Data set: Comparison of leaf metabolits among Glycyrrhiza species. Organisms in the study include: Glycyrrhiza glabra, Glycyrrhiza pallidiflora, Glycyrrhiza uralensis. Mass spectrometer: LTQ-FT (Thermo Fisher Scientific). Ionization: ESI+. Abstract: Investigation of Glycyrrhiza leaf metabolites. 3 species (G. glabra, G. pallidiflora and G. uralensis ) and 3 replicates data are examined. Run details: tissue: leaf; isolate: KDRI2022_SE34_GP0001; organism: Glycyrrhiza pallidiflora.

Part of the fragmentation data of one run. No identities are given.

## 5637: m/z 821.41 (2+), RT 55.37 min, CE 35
668.39 [36]
669.05 [31]
677.15 [38]
682.26 [47]
733.54 [31]
739.10 [44]
804.16 [44]
812.73 [100]
1169.58 [40]
1246.50 [35]

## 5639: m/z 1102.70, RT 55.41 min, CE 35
485.25 [21]
486.36 [30]
647.25 [23]
648.36 [31]
665.32 [71]
666.40 [100]
892.61 [17]
893.46 [10]
1043.95 [10]
1084.61 [56]

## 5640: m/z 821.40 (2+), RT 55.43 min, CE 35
668.53 [49]
682.50 [97]
739.04 [46]
804.24 [52]
812.44 [58]
813.13 [100]
1133.53 [30]
1169.48 [39]
1226.63 [42]
1246.58 [47]

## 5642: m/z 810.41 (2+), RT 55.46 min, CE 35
666.01 [16]
679.99 [56]
722.59 [16]
736.54 [100]
787.86 [12]
788.47 [5]
1065.49 [9]
1164.53 [20]
1165.60 [7]
1221.62 [7]

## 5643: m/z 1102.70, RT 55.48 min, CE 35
485.28 [13]
486.35 [19]
607.36 [14]
647.31 [20]
648.35 [20]
665.31 [83]
666.34 [100]
892.50 [16]
1044.52 [24]
1084.64 [29]

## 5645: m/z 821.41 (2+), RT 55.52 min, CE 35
668.51 [53]
682.25 [37]
683.09 [37]
725.15 [26]
739.10 [31]
804.26 [37]
812.74 [100]
1169.50 [31]
1226.52 [31]
1246.58 [27]

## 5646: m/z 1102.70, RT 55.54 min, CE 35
485.29 [16]
486.29 [25]
647.29 [19]
648.31 [30]
665.28 [67]
666.39 [100]
893.39 [12]
971.41 [11]
1044.50 [34]
1084.73 [54]

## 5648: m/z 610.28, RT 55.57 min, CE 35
195.05 [15]
365.25 [10]
366.24 [9]
397.24 [77]
398.29 [49]
436.21 [14]
448.20 [100]
449.22 [59]
577.30 [13]
578.29 [17]

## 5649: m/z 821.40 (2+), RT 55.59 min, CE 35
668.26 [38]
682.48 [100]
739.02 [47]
804.68 [61]
812.40 [53]
813.03 [85]
1133.51 [50]
1169.51 [52]
1226.46 [53]
1246.54 [69]

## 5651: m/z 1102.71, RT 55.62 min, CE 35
485.23 [12]
486.28 [16]
608.27 [11]
647.44 [17]
648.43 [28]
665.27 [70]
666.31 [100]
971.44 [11]
1044.51 [29]
1084.66 [41]

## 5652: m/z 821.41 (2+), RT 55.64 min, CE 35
668.50 [37]
682.26 [63]
683.12 [31]
804.20 [66]
812.74 [100]
813.56 [39]
1169.47 [32]
1226.50 [41]
1227.53 [30]
1246.65 [33]

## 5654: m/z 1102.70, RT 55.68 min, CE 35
485.28 [18]
486.35 [14]
608.37 [11]
647.34 [23]
648.41 [26]
665.27 [52]
666.32 [100]
892.39 [11]
1044.40 [28]
1084.70 [52]

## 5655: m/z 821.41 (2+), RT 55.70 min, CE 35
668.60 [63]
677.15 [41]
682.24 [65]
683.01 [50]
739.04 [57]
804.26 [68]
812.40 [55]
813.08 [100]
1133.60 [46]
1226.54 [42]

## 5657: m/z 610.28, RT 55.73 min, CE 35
195.09 [14]
365.24 [10]
368.15 [11]
397.25 [77]
398.25 [40]
436.19 [14]
448.22 [100]
449.30 [50]
577.28 [15]
578.32 [14]

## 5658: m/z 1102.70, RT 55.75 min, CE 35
485.34 [14]
486.41 [17]
607.24 [9]
647.23 [17]
648.30 [26]
665.33 [59]
666.30 [100]
892.76 [11]
1044.43 [28]
1084.58 [39]

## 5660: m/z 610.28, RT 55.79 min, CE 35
195.06 [14]
365.24 [10]
368.21 [8]
397.24 [72]
398.25 [47]
436.22 [13]
448.23 [100]
449.24 [61]
577.26 [14]
578.26 [15]

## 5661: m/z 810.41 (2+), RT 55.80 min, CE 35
666.07 [16]
680.01 [59]
722.58 [16]
736.54 [100]
788.09 [21]
793.14 [9]
1065.47 [10]
1164.53 [23]
1165.62 [8]
1221.56 [9]

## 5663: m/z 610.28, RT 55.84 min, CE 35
195.07 [16]
365.22 [10]
368.21 [9]
397.21 [73]
398.26 [50]
436.21 [14]
448.22 [100]
449.32 [63]
577.26 [14]
578.29 [20]

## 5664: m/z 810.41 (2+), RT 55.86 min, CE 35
666.03 [15]
680.00 [51]
722.57 [15]
727.68 [7]
736.52 [100]
788.05 [18]
1065.50 [8]
1164.51 [18]
1165.54 [8]
1221.58 [10]

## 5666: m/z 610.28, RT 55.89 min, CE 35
195.09 [16]
365.21 [10]
368.21 [10]
397.27 [80]
398.29 [39]
436.15 [16]
448.23 [100]
449.24 [49]
577.28 [13]
578.27 [14]

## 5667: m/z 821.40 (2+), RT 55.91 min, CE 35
668.51 [76]
682.51 [78]
733.62 [34]
739.06 [35]
804.23 [34]
812.38 [35]
813.15 [100]
1169.48 [38]
1226.54 [43]
1246.62 [32]

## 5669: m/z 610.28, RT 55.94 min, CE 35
195.07 [13]
365.24 [9]
368.24 [8]
397.22 [72]
398.25 [32]
436.10 [15]
448.22 [100]
449.22 [39]
577.32 [16]
578.28 [11]

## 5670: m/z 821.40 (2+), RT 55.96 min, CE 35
668.54 [76]
682.51 [100]
739.12 [60]
804.23 [71]
812.37 [48]
813.00 [90]
1133.54 [45]
1169.44 [35]
1226.50 [63]
1246.61 [52]

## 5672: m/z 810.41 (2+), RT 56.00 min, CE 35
666.01 [16]
680.01 [56]
722.41 [10]
736.51 [100]
787.85 [13]
793.55 [9]
1065.49 [8]
1164.51 [21]
1165.56 [9]
1221.55 [9]

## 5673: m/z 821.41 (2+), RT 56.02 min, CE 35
668.52 [56]
682.32 [70]
738.99 [36]
804.31 [59]
812.72 [100]
813.61 [46]
1169.49 [42]
1226.47 [45]
1227.46 [28]
1246.61 [31]

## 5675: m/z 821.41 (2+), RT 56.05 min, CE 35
668.51 [52]
682.32 [32]
682.96 [41]
738.88 [31]
804.33 [50]
812.75 [100]
813.52 [28]
1169.54 [31]
1226.49 [28]
1246.56 [30]

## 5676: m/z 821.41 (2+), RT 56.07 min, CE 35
668.47 [59]
682.54 [70]
739.05 [44]
799.18 [32]
804.18 [61]
812.73 [100]
1133.53 [41]
1169.47 [36]
1226.60 [52]
1246.61 [33]

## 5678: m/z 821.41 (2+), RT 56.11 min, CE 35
682.13 [41]
682.93 [32]
691.02 [31]
739.12 [38]
804.13 [50]
812.66 [100]
1133.58 [40]
1169.52 [34]
1226.55 [46]
1246.60 [49]

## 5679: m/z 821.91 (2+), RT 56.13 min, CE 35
668.56 [54]
682.24 [57]
804.20 [62]
805.03 [31]
812.74 [100]
813.65 [39]
1133.55 [31]
1169.40 [30]
1226.50 [44]
1246.57 [39]

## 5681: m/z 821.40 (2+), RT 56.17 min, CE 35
668.52 [54]
682.57 [92]
733.65 [33]
739.00 [50]
799.09 [32]
804.62 [58]
812.75 [100]
813.52 [50]
1169.39 [33]
1226.48 [38]

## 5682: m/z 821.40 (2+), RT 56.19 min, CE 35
668.34 [69]
682.51 [100]
691.14 [44]
739.04 [47]
804.21 [74]
813.10 [74]
1133.52 [53]
1169.46 [60]
1226.54 [53]
1246.58 [46]

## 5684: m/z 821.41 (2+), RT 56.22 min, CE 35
668.50 [83]
682.60 [100]
739.02 [73]
804.14 [77]
812.40 [63]
813.16 [80]
1133.54 [47]
1169.47 [48]
1226.54 [60]
1246.55 [61]

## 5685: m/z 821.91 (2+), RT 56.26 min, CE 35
668.31 [29]
682.34 [54]
733.56 [31]
739.06 [60]
804.21 [49]
805.03 [31]
812.75 [100]
1133.53 [33]
1169.50 [31]
1226.52 [36]

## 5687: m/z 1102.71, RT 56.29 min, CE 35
485.39 [14]
486.28 [21]
608.38 [11]
647.25 [20]
648.26 [27]
665.30 [64]
666.40 [100]
1043.97 [14]
1044.61 [20]
1084.54 [45]

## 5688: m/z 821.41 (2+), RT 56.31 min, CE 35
668.55 [68]
682.46 [83]
733.59 [32]
739.01 [48]
804.17 [66]
812.66 [100]
1133.54 [36]
1169.51 [42]
1226.51 [45]
1246.57 [42]

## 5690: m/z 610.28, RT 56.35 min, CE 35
195.10 [15]
365.24 [9]
368.21 [9]
397.24 [76]
398.25 [39]
436.21 [14]
448.23 [100]
449.24 [48]
577.28 [15]
578.28 [14]

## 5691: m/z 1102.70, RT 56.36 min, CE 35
485.23 [14]
486.33 [17]
487.34 [8]
607.38 [7]
647.22 [26]
648.32 [28]
665.33 [71]
666.37 [100]
1044.27 [23]
1084.70 [34]

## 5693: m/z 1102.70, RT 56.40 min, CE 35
485.37 [14]
486.37 [21]
504.14 [9]
607.40 [9]
647.32 [18]
648.37 [24]
665.26 [71]
666.33 [100]
1044.30 [29]
1084.53 [43]

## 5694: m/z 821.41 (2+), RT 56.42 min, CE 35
668.47 [72]
677.09 [40]
682.28 [78]
725.10 [40]
738.97 [53]
804.19 [78]
812.75 [100]
1133.55 [42]
1226.46 [58]
1246.54 [52]

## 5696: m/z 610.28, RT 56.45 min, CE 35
195.09 [13]
365.24 [10]
368.17 [9]
397.28 [78]
398.30 [22]
436.12 [14]
448.23 [100]
449.22 [28]
577.29 [17]
578.31 [7]

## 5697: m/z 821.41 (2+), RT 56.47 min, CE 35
668.46 [61]
682.52 [81]
738.79 [35]
804.25 [69]
812.72 [100]
1133.57 [45]
1169.49 [48]
1226.54 [53]
1227.53 [34]
1246.67 [43]

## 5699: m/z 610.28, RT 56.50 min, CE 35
195.08 [16]
366.27 [9]
368.26 [9]
397.26 [73]
398.24 [59]
436.17 [13]
448.21 [100]
449.22 [68]
577.25 [12]
578.26 [19]

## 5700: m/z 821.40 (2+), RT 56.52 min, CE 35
668.29 [40]
682.38 [68]
682.98 [39]
733.57 [36]
739.42 [39]
804.24 [51]
812.67 [100]
813.50 [37]
1169.54 [40]
1226.50 [37]

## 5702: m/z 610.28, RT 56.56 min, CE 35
195.08 [14]
365.23 [11]
368.20 [8]
397.29 [78]
398.31 [28]
436.12 [15]
448.24 [100]
449.25 [36]
577.31 [16]
578.30 [9]

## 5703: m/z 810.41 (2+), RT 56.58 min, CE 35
666.02 [16]
680.00 [54]
722.44 [13]
736.50 [100]
787.90 [12]
788.50 [8]
1065.48 [10]
1164.55 [23]
1165.55 [9]
1221.57 [10]

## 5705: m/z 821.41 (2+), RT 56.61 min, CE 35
668.26 [33]
668.99 [29]
682.52 [61]
738.80 [29]
804.25 [59]
812.70 [100]
1133.56 [26]
1169.46 [42]
1226.50 [40]
1246.59 [41]

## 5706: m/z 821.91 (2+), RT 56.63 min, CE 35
668.55 [59]
682.55 [78]
739.08 [52]
804.24 [44]
812.36 [41]
813.08 [100]
1133.49 [36]
1169.53 [27]
1226.57 [42]
1246.61 [32]

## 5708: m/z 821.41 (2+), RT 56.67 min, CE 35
668.41 [51]
682.51 [61]
739.09 [49]
803.93 [30]
804.64 [36]
812.66 [100]
1133.53 [26]
1169.46 [40]
1226.49 [44]
1246.55 [30]

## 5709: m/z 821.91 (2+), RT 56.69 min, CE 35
668.53 [72]
682.22 [56]
682.99 [54]
739.11 [44]
804.78 [89]
812.44 [55]
813.13 [100]
1169.51 [38]
1226.48 [48]
1246.66 [44]

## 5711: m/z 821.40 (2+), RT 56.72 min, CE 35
478.26 [31]
682.54 [63]
739.09 [43]
799.14 [36]
804.59 [53]
812.78 [100]
1133.56 [33]
1169.47 [40]
1226.57 [48]
1246.59 [32]

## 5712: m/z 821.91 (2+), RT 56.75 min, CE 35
668.56 [55]
682.56 [67]
725.14 [29]
739.13 [55]
804.63 [79]
812.73 [100]
1133.53 [28]
1169.52 [34]
1226.51 [47]
1246.55 [38]

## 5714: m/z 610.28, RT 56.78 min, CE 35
195.05 [14]
365.18 [10]
368.14 [11]
397.25 [71]
398.25 [44]
436.22 [14]
448.22 [100]
449.22 [56]
577.28 [13]
578.28 [16]

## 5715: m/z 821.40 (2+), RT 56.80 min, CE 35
668.32 [36]
682.52 [73]
733.76 [38]
738.81 [42]
804.60 [50]
812.75 [100]
1133.54 [42]
1169.50 [61]
1226.55 [57]
1246.62 [38]

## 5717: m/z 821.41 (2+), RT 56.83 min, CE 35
668.48 [85]
682.56 [71]
739.11 [53]
804.10 [44]
812.42 [61]
813.13 [100]
1133.60 [44]
1169.53 [58]
1226.60 [49]
1246.63 [50]

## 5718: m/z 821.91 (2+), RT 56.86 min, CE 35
668.61 [58]
682.48 [77]
739.03 [44]
804.57 [39]
812.70 [100]
813.49 [26]
1133.48 [27]
1169.48 [30]
1226.50 [44]
1246.57 [34]

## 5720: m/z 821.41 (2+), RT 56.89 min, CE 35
668.59 [69]
682.26 [73]
682.86 [50]
739.03 [66]
804.54 [59]
812.72 [100]
1133.55 [46]
1169.50 [44]
1226.48 [60]
1246.65 [50]

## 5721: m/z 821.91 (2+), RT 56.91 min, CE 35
668.56 [48]
682.63 [69]
738.98 [40]
804.27 [47]
805.06 [32]
812.74 [100]
813.57 [37]
1169.45 [33]
1226.56 [39]
1246.64 [37]

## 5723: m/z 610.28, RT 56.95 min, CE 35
195.09 [15]
365.29 [11]
368.22 [10]
397.27 [82]
398.36 [39]
436.22 [14]
448.24 [100]
449.25 [54]
577.27 [16]
578.28 [14]

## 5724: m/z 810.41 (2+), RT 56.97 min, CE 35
666.02 [17]
680.00 [58]
722.55 [15]
736.51 [100]
788.06 [17]
793.52 [6]
1065.46 [9]
1164.49 [21]
1165.55 [8]
1221.59 [9]

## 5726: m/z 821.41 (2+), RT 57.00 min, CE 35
668.47 [52]
682.49 [100]
733.64 [41]
739.03 [50]
799.17 [39]
804.11 [54]
813.03 [76]
1169.49 [49]
1226.53 [47]
1246.58 [38]

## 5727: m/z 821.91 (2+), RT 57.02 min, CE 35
668.59 [42]
682.56 [74]
739.09 [40]
799.12 [28]
804.28 [34]
812.40 [29]
813.21 [100]
1133.52 [31]
1226.52 [38]
1246.63 [32]
